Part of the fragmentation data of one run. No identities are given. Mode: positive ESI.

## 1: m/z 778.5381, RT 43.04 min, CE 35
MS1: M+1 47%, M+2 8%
759.884 | 27%; 699.564 | 12%; 680.371 | 10%; 666.513 | 39%; 648.753 | 9%; 647.906 | 14%; 595.285 | 15%; 559.785 | 38%; 554.424 | 17%; 518.424 | 90%; 504.662 | 38%; 500.220 | 100%; 441.180 | 9%; 281.043 | 8%

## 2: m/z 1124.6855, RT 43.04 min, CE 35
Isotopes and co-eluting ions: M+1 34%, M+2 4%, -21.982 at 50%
1106.676 | 23%; 1105.684 | 12%; 1096.681 | 3%; 1095.593 | 2%; 1067.718 | 2%; 1066.617 | 100%; 1065.657 | 55%; 1062.782 | 2%; 1038.665 | 3%; 1037.827 | 3%; 995.580 | 7%; 994.573 | 6%; 899.590 | 2%; 864.479 | 2%

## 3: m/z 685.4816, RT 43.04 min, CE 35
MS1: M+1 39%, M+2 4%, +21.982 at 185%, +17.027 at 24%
668.847 | 28%; 667.477 | 39%; 666.636 | 41%; 611.397 | 30%; 610.376 | 37%; 605.685 | 53%; 587.482 | 100%; 573.639 | 56%; 572.992 | 31%; 571.729 | 36%; 454.071 | 31%; 355.354 | 34%; 317.249 | 34%; 279.049 | 59%

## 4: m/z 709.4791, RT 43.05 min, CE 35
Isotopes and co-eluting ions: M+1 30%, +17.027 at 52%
691.750 | 1%; 690.969 | 3%; 673.493 | 1%; 611.393 | 6%; 598.135 | 1%; 597.507 | 100%; 596.873 | 16%; 595.581 | 1%; 585.418 | 1%; 579.537 | 3%; 561.482 | 1%; 505.557 | 2%; 453.063 | 1%; 317.358 | 2%

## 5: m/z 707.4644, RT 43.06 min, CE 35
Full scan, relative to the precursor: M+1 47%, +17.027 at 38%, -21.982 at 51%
690.595 | 1%; 689.413 | 2%; 627.518 | 2%; 613.540 | 7%; 609.391 | 2%; 595.427 | 100%; 577.397 | 5%; 559.733 | 1%; 539.484 | 3%; 521.326 | 3%; 503.721 | 2%; 439.332 | 2%; 337.192 | 1%

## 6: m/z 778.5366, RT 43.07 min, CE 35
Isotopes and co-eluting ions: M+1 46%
698.971 | 13%; 665.710 | 41%; 657.150 | 19%; 640.395 | 23%; 638.883 | 21%; 558.851 | 21%; 549.459 | 43%; 518.211 | 94%; 500.496 | 100%; 471.703 | 29%; 455.061 | 15%; 372.945 | 19%; 282.272 | 16%; 217.157 | 22%

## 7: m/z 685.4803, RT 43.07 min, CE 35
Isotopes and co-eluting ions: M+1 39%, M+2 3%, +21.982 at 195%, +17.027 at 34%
669.180 | 22%; 667.461 | 62%; 657.316 | 18%; 621.624 | 24%; 605.312 | 60%; 602.512 | 25%; 594.064 | 20%; 591.390 | 55%; 587.577 | 100%; 573.280 | 18%; 555.879 | 29%; 517.337 | 27%; 391.418 | 29%; 335.141 | 34%

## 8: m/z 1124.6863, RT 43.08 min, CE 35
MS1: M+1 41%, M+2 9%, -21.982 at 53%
1106.640 | 25%; 1105.621 | 17%; 1096.722 | 3%; 1095.579 | 2%; 1066.632 | 100%; 1065.638 | 68%; 1062.774 | 1%; 1038.732 | 4%; 1037.710 | 3%; 995.554 | 9%; 994.544 | 5%; 898.620 | 2%; 864.561 | 2%; 863.444 | 3%

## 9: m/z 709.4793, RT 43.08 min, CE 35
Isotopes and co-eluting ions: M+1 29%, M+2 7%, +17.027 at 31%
691.322 | 4%; 615.546 | 2%; 611.424 | 4%; 597.625 | 100%; 597.007 | 37%; 595.460 | 1%; 579.587 | 2%; 578.907 | 2%; 577.378 | 1%; 561.633 | 1%; 460.259 | 1%; 317.320 | 2%

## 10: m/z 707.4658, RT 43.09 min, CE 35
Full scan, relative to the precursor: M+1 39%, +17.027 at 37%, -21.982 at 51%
689.284 | 6%; 675.181 | 1%; 613.514 | 6%; 609.591 | 1%; 595.439 | 100%; 577.521 | 2%; 573.415 | 1%; 559.696 | 1%; 539.392 | 3%; 521.562 | 2%; 317.206 | 2%; 261.320 | 1%

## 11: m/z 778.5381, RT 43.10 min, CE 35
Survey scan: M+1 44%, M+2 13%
760.337 | 89%; 728.505 | 40%; 721.796 | 43%; 700.225 | 39%; 666.677 | 100%; 656.138 | 44%; 593.256 | 23%; 518.331 | 58%; 502.971 | 21%; 500.512 | 89%; 443.974 | 39%; 371.183 | 33%; 333.254 | 22%; 329.368 | 45%

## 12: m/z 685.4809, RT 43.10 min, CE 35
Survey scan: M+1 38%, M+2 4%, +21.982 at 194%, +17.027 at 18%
667.393 | 38%; 666.726 | 32%; 658.129 | 26%; 653.361 | 43%; 645.595 | 35%; 625.204 | 62%; 605.383 | 32%; 587.561 | 100%; 573.496 | 46%; 535.294 | 33%; 517.368 | 29%; 351.229 | 26%; 279.277 | 26%; 274.332 | 35%

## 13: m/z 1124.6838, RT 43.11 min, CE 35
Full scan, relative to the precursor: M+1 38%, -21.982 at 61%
1106.637 | 24%; 1105.703 | 17%; 1096.685 | 4%; 1095.721 | 3%; 1066.626 | 100%; 1065.646 | 74%; 1062.787 | 2%; 1038.643 | 4%; 1037.636 | 2%; 995.546 | 6%; 994.569 | 5%; 898.497 | 2%; 864.510 | 3%; 863.507 | 2%

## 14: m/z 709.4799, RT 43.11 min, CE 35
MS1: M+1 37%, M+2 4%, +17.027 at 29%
691.220 | 7%; 673.654 | 2%; 615.605 | 3%; 611.702 | 4%; 611.024 | 2%; 597.476 | 100%; 596.504 | 13%; 595.860 | 3%; 579.730 | 1%; 579.105 | 2%; 523.218 | 1%; 504.760 | 1%; 427.306 | 1%; 397.290 | 1%

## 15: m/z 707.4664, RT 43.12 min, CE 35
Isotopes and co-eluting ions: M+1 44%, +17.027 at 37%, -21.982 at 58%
689.311 | 4%; 675.515 | 2%; 613.619 | 5%; 609.426 | 1%; 595.429 | 100%; 577.439 | 2%; 559.408 | 1%; 539.560 | 2%; 521.501 | 3%; 411.379 | 1%; 317.218 | 1%

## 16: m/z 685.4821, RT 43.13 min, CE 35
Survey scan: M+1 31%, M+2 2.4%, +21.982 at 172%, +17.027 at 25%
668.166 | 28%; 667.077 | 33%; 653.349 | 14%; 630.482 | 13%; 627.289 | 11%; 625.068 | 16%; 621.424 | 10%; 605.660 | 29%; 587.536 | 100%; 573.403 | 22%; 571.029 | 11%; 430.214 | 12%; 429.282 | 61%; 317.358 | 13%

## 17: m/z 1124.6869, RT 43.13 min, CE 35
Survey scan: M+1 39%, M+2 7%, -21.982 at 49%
1106.647 | 27%; 1105.717 | 22%; 1096.656 | 4%; 1095.613 | 3%; 1066.598 | 100%; 1065.641 | 93%; 1062.817 | 2%; 1038.631 | 4%; 1037.615 | 3%; 995.565 | 7%; 994.545 | 7%; 898.619 | 2%; 864.477 | 2%; 863.574 | 2%

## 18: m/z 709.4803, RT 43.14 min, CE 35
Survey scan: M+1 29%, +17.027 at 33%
691.221 | 5%; 673.289 | 3%; 638.374 | 5%; 629.560 | 4%; 615.489 | 6%; 614.425 | 3%; 597.621 | 100%; 596.545 | 25%; 595.619 | 3%; 592.453 | 4%; 510.814 | 4%; 499.390 | 4%; 397.076 | 5%; 329.190 | 3%

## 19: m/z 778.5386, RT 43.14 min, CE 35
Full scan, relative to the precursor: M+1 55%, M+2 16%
760.401 | 37%; 759.255 | 25%; 742.221 | 35%; 700.447 | 20%; 699.377 | 20%; 679.937 | 17%; 666.649 | 64%; 665.300 | 47%; 559.837 | 29%; 554.132 | 41%; 518.536 | 59%; 517.844 | 33%; 500.558 | 100%; 373.006 | 17%

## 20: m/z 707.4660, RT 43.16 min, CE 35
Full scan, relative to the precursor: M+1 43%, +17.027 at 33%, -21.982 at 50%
689.608 | 1%; 613.592 | 4%; 595.463 | 100%; 577.442 | 4%; 559.413 | 2%; 539.539 | 1%; 521.491 | 2%; 317.267 | 1%

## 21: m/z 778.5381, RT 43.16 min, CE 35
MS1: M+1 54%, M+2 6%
760.064 | 15%; 737.954 | 8%; 714.338 | 8%; 704.948 | 16%; 699.889 | 11%; 690.413 | 15%; 666.620 | 23%; 665.618 | 12%; 639.413 | 18%; 594.568 | 12%; 520.690 | 8%; 518.251 | 31%; 500.262 | 100%; 387.042 | 19%

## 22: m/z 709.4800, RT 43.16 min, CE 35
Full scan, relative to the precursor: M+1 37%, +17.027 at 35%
691.327 | 6%; 614.159 | 2%; 611.412 | 5%; 598.130 | 2%; 597.497 | 100%; 596.671 | 22%; 595.464 | 2%; 579.446 | 2%; 523.591 | 3%; 522.447 | 1%; 505.522 | 1%; 384.241 | 1%; 357.338 | 2%

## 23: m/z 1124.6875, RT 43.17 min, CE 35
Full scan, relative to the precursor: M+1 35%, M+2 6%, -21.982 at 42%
1106.669 | 25%; 1105.689 | 15%; 1096.678 | 3%; 1095.583 | 2%; 1067.519 | 1%; 1066.597 | 100%; 1065.668 | 69%; 1038.697 | 4%; 1037.605 | 2%; 995.665 | 6%; 994.554 | 6%; 899.566 | 2%; 864.536 | 2%; 863.482 | 2%

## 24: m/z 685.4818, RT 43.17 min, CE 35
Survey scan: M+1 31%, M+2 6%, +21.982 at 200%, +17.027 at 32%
667.280 | 76%; 625.561 | 48%; 611.132 | 27%; 605.507 | 43%; 593.552 | 25%; 587.241 | 100%; 583.443 | 23%; 573.302 | 100%; 472.256 | 29%; 429.272 | 28%; 425.712 | 30%; 407.195 | 60%; 323.353 | 23%; 293.171 | 45%

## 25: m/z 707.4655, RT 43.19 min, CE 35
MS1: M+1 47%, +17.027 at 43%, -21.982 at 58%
689.415 | 4%; 675.449 | 2%; 613.521 | 4%; 595.428 | 100%; 577.496 | 2%; 559.587 | 1%; 539.533 | 3%; 521.369 | 2%; 317.294 | 2%

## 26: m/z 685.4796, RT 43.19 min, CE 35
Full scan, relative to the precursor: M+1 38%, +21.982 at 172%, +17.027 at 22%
649.653 | 26%; 625.420 | 26%; 605.663 | 100%; 587.902 | 67%; 587.181 | 74%; 583.147 | 34%; 581.408 | 57%; 487.199 | 32%; 447.014 | 43%; 429.056 | 84%; 372.939 | 44%; 333.297 | 40%; 279.109 | 52%; 278.171 | 24%

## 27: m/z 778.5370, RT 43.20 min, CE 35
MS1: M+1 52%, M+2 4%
760.266 | 26%; 758.996 | 12%; 717.946 | 7%; 699.699 | 10%; 666.638 | 37%; 665.743 | 16%; 639.612 | 18%; 632.006 | 10%; 588.599 | 7%; 587.171 | 15%; 554.435 | 12%; 518.244 | 32%; 500.325 | 100%; 343.135 | 9%

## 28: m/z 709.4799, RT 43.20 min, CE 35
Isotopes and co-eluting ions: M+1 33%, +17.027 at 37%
690.911 | 2%; 681.687 | 2%; 644.244 | 2%; 615.546 | 3%; 614.667 | 3%; 611.401 | 14%; 597.420 | 100%; 596.623 | 21%; 579.641 | 5%; 541.586 | 2%; 463.437 | 2%; 452.862 | 4%; 437.225 | 2%; 411.152 | 2%

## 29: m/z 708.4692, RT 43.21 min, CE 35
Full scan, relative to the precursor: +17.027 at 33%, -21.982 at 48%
690.686 | 3%; 614.632 | 6%; 613.635 | 4%; 610.471 | 2%; 596.507 | 100%; 595.405 | 24%; 578.461 | 2%; 540.055 | 5%; 510.521 | 2%; 505.003 | 2%; 504.035 | 2%; 460.486 | 3%; 361.393 | 3%; 341.294 | 3%

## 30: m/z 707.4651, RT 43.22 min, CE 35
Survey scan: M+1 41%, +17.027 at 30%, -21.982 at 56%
689.314 | 5%; 675.483 | 1%; 613.509 | 3%; 609.468 | 1%; 595.552 | 100%; 577.471 | 3%; 559.688 | 2%; 539.503 | 3%; 521.451 | 3%; 503.615 | 1%; 317.339 | 2%

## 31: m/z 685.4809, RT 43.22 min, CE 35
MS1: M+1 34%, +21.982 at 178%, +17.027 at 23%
667.687 | 44%; 653.350 | 43%; 625.319 | 71%; 605.781 | 60%; 587.669 | 75%; 577.377 | 35%; 573.561 | 100%; 517.361 | 65%; 446.784 | 37%; 429.386 | 33%; 423.368 | 37%; 407.100 | 32%; 317.166 | 57%; 261.233 | 29%

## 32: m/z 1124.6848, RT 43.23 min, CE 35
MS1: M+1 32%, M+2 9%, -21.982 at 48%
1106.693 | 25%; 1105.655 | 17%; 1096.624 | 4%; 1095.647 | 3%; 1067.667 | 2%; 1066.610 | 100%; 1065.622 | 75%; 1038.715 | 5%; 1037.598 | 3%; 995.690 | 7%; 994.580 | 6%; 899.462 | 3%; 864.634 | 2%; 863.424 | 2%

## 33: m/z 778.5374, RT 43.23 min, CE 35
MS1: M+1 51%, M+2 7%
760.336 | 23%; 712.768 | 21%; 703.005 | 19%; 700.230 | 17%; 666.403 | 25%; 648.410 | 13%; 647.656 | 16%; 595.676 | 35%; 553.585 | 42%; 518.394 | 46%; 500.412 | 100%; 457.248 | 15%; 456.242 | 20%; 401.183 | 16%

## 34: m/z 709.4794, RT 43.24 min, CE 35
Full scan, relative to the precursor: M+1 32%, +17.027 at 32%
691.176 | 9%; 677.581 | 2%; 615.644 | 2%; 614.659 | 6%; 611.503 | 14%; 597.460 | 100%; 596.499 | 28%; 579.482 | 4%; 578.396 | 3%; 505.465 | 2%; 504.426 | 3%; 475.761 | 2%; 453.278 | 5%; 449.381 | 3%

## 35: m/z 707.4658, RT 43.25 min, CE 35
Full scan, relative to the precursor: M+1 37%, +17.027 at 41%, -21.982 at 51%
689.501 | 3%; 675.570 | 3%; 613.521 | 8%; 609.500 | 2%; 595.542 | 100%; 583.323 | 1%; 577.552 | 3%; 559.355 | 1%; 539.523 | 1%; 521.499 | 5%; 513.800 | 1%; 485.421 | 2%

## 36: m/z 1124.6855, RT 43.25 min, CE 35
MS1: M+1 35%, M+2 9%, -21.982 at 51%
1106.671 | 23%; 1105.674 | 24%; 1096.650 | 3%; 1095.597 | 4%; 1066.635 | 88%; 1065.675 | 100%; 1062.771 | 2%; 1038.716 | 4%; 1037.529 | 3%; 995.700 | 6%; 994.568 | 7%; 898.632 | 2%; 864.591 | 2%; 863.474 | 3%

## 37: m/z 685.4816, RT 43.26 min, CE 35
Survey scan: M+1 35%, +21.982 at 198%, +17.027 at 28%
639.132 | 41%; 626.638 | 38%; 605.602 | 69%; 587.349 | 92%; 579.669 | 27%; 573.266 | 100%; 483.014 | 65%; 473.401 | 43%; 453.097 | 27%; 446.188 | 41%; 426.019 | 40%; 407.070 | 60%; 239.068 | 63%; 219.242 | 28%

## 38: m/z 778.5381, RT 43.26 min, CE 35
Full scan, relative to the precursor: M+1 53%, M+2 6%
760.376 | 46%; 736.851 | 16%; 666.526 | 78%; 665.509 | 35%; 553.558 | 23%; 540.671 | 16%; 518.388 | 63%; 500.389 | 100%; 442.361 | 13%; 342.033 | 18%; 333.176 | 20%; 326.146 | 12%; 299.040 | 28%; 227.220 | 10%

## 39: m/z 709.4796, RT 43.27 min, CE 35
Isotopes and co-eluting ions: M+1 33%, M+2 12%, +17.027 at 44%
691.433 | 7%; 681.760 | 4%; 638.520 | 4%; 629.625 | 7%; 615.779 | 3%; 613.392 | 3%; 611.355 | 10%; 597.576 | 100%; 596.415 | 28%; 593.534 | 4%; 579.527 | 5%; 523.319 | 6%; 505.468 | 3%; 471.411 | 4%

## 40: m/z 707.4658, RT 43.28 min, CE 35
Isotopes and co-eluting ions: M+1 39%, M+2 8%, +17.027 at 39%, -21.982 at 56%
689.435 | 3%; 675.420 | 1%; 613.540 | 4%; 609.402 | 2%; 595.512 | 100%; 577.544 | 4%; 559.421 | 1%; 539.525 | 3%; 521.416 | 2%; 503.410 | 1%; 317.267 | 2%

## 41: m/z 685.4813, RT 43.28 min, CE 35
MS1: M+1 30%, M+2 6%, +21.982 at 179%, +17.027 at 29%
666.996 | 39%; 653.145 | 33%; 648.429 | 22%; 625.456 | 30%; 587.676 | 24%; 573.291 | 100%; 540.051 | 28%; 487.206 | 39%; 469.432 | 28%; 446.772 | 57%; 425.972 | 17%; 407.382 | 18%; 332.996 | 18%; 261.249 | 33%

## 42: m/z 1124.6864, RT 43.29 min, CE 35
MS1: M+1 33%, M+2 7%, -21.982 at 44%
1106.672 | 26%; 1105.663 | 17%; 1096.690 | 4%; 1095.605 | 2%; 1067.605 | 1%; 1066.646 | 100%; 1065.685 | 77%; 1038.697 | 3%; 1037.579 | 3%; 995.590 | 8%; 994.588 | 5%; 898.533 | 1%; 864.481 | 2%; 863.449 | 2%

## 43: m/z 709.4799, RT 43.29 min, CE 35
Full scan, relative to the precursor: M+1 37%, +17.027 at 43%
691.407 | 2%; 615.489 | 4%; 614.570 | 2%; 611.408 | 7%; 597.516 | 100%; 596.851 | 28%; 561.430 | 5%; 505.314 | 3%; 487.107 | 2%; 467.430 | 3%; 453.163 | 4%; 397.123 | 4%; 331.313 | 2%; 316.969 | 4%

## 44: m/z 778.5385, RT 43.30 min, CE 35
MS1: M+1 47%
760.450 | 31%; 759.549 | 32%; 720.632 | 27%; 700.681 | 35%; 666.739 | 21%; 665.325 | 100%; 636.715 | 34%; 634.472 | 19%; 592.013 | 19%; 518.350 | 93%; 500.341 | 66%; 325.936 | 23%; 290.245 | 18%; 283.346 | 21%

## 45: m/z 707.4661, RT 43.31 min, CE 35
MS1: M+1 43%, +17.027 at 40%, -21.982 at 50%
689.356 | 2%; 675.462 | 1%; 613.392 | 4%; 609.440 | 2%; 595.442 | 100%; 577.578 | 3%; 559.604 | 2%; 539.372 | 3%; 521.315 | 3%; 503.461 | 2%; 317.243 | 2%

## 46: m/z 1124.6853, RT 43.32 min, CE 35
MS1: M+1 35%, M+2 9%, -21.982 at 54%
1106.639 | 23%; 1105.709 | 21%; 1096.657 | 4%; 1095.664 | 3%; 1066.624 | 100%; 1065.639 | 92%; 1062.794 | 2%; 1038.615 | 4%; 1037.581 | 3%; 995.692 | 7%; 994.565 | 6%; 898.479 | 2%; 864.485 | 2%; 863.412 | 3%

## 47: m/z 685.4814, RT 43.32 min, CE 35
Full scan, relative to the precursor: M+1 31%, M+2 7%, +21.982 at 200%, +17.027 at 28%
670.630 | 57%; 666.378 | 41%; 656.962 | 28%; 653.327 | 31%; 648.344 | 28%; 635.262 | 38%; 626.214 | 92%; 625.286 | 38%; 587.354 | 100%; 573.325 | 70%; 523.505 | 55%; 407.122 | 50%; 316.969 | 28%; 279.168 | 77%

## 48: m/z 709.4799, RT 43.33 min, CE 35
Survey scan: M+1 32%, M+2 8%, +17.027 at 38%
691.528 | 4%; 677.409 | 2%; 620.572 | 2%; 611.359 | 7%; 597.501 | 100%; 596.497 | 21%; 579.458 | 4%; 561.695 | 2%; 521.768 | 2%; 499.652 | 2%; 487.080 | 2%; 471.323 | 2%; 452.961 | 3%; 299.197 | 2%

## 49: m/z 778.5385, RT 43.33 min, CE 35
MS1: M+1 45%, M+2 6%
760.517 | 12%; 750.106 | 8%; 742.325 | 10%; 709.547 | 6%; 700.605 | 14%; 699.896 | 13%; 692.430 | 17%; 680.842 | 6%; 666.534 | 19%; 665.406 | 20%; 518.730 | 12%; 500.266 | 100%; 388.356 | 7%; 387.434 | 10%

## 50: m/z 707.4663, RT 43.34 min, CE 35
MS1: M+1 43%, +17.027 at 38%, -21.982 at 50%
689.415 | 2%; 675.463 | 1%; 613.513 | 5%; 609.577 | 1%; 595.453 | 100%; 577.563 | 3%; 559.540 | 1%; 539.420 | 2%; 521.422 | 3%; 317.263 | 2%

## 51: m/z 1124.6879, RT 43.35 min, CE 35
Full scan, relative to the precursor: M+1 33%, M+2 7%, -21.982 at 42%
1106.658 | 22%; 1105.669 | 21%; 1096.634 | 3%; 1095.612 | 3%; 1066.610 | 86%; 1065.678 | 100%; 1062.899 | 2%; 1038.622 | 3%; 1037.639 | 3%; 995.629 | 5%; 994.584 | 7%; 898.572 | 2%; 864.559 | 2%; 863.370 | 2%

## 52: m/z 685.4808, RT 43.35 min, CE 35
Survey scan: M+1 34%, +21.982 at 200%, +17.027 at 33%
667.927 | 60%; 656.331 | 39%; 639.958 | 36%; 627.752 | 35%; 626.724 | 27%; 625.193 | 39%; 605.462 | 85%; 587.438 | 100%; 573.514 | 87%; 484.678 | 59%; 445.437 | 28%; 405.167 | 65%; 317.173 | 57%; 279.214 | 71%

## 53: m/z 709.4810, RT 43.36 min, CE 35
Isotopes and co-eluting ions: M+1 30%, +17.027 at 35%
692.435 | 2%; 691.538 | 6%; 690.502 | 2%; 687.061 | 2%; 634.818 | 3%; 611.287 | 7%; 597.517 | 100%; 596.519 | 25%; 595.280 | 5%; 579.526 | 4%; 578.846 | 2%; 523.552 | 2%; 500.381 | 3%; 453.136 | 3%

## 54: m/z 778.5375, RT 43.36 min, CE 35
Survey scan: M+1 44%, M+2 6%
760.933 | 28%; 760.176 | 33%; 759.537 | 31%; 742.635 | 18%; 700.369 | 30%; 699.718 | 33%; 666.696 | 35%; 665.749 | 20%; 647.614 | 25%; 595.510 | 19%; 518.398 | 64%; 500.408 | 100%; 386.675 | 18%; 252.093 | 19%

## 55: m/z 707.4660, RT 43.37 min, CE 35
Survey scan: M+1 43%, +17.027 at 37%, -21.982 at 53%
675.630 | 2%; 613.312 | 6%; 609.627 | 2%; 608.992 | 2%; 595.439 | 100%; 577.581 | 4%; 568.550 | 2%; 539.408 | 3%; 521.345 | 4%; 497.546 | 2%; 453.280 | 2%; 447.514 | 2%; 433.455 | 2%; 317.189 | 2%

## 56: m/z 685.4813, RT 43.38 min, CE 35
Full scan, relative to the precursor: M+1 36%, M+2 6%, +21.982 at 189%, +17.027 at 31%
667.869 | 67%; 667.248 | 87%; 656.740 | 66%; 642.894 | 56%; 636.425 | 85%; 625.369 | 81%; 605.619 | 81%; 594.280 | 100%; 587.587 | 76%; 575.295 | 38%; 544.422 | 58%; 287.043 | 55%; 274.933 | 40%; 261.260 | 49%

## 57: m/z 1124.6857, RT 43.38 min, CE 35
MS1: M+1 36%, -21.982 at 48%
1106.603 | 25%; 1105.651 | 23%; 1096.652 | 4%; 1095.650 | 3%; 1066.629 | 94%; 1065.683 | 100%; 1062.794 | 2%; 1038.808 | 4%; 1037.693 | 4%; 995.600 | 6%; 994.550 | 8%; 898.505 | 2%; 864.542 | 2%; 863.530 | 3%

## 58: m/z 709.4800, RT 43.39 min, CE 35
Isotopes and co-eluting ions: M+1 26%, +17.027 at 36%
691.514 | 4%; 674.124 | 2%; 630.300 | 1%; 629.419 | 1%; 615.555 | 1%; 611.453 | 4%; 597.371 | 100%; 595.373 | 4%; 579.410 | 2%; 541.613 | 2%; 523.486 | 2%; 470.891 | 2%; 452.697 | 2%; 299.151 | 2%

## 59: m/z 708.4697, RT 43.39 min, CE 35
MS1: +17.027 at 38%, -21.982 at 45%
694.210 | 2%; 690.533 | 3%; 686.828 | 4%; 676.538 | 3%; 634.224 | 2%; 614.296 | 7%; 610.318 | 2%; 596.462 | 100%; 595.626 | 41%; 559.961 | 3%; 457.371 | 2%; 352.012 | 5%; 350.672 | 3%; 228.118 | 2%

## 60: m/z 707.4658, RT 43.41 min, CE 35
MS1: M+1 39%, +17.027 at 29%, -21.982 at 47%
689.320 | 4%; 675.572 | 1%; 613.406 | 4%; 609.469 | 3%; 595.479 | 100%; 577.453 | 3%; 559.488 | 2%; 539.487 | 2%; 521.440 | 3%; 497.525 | 1%; 317.300 | 2%

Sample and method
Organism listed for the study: Brassica oleracea var. capitata
MS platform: LTQ-FT (Thermo Fisher Scientific)
Run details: organism: Brassica oleracea var. capitata; tissue: leaf; cultivar: Kinkei201gou
Title: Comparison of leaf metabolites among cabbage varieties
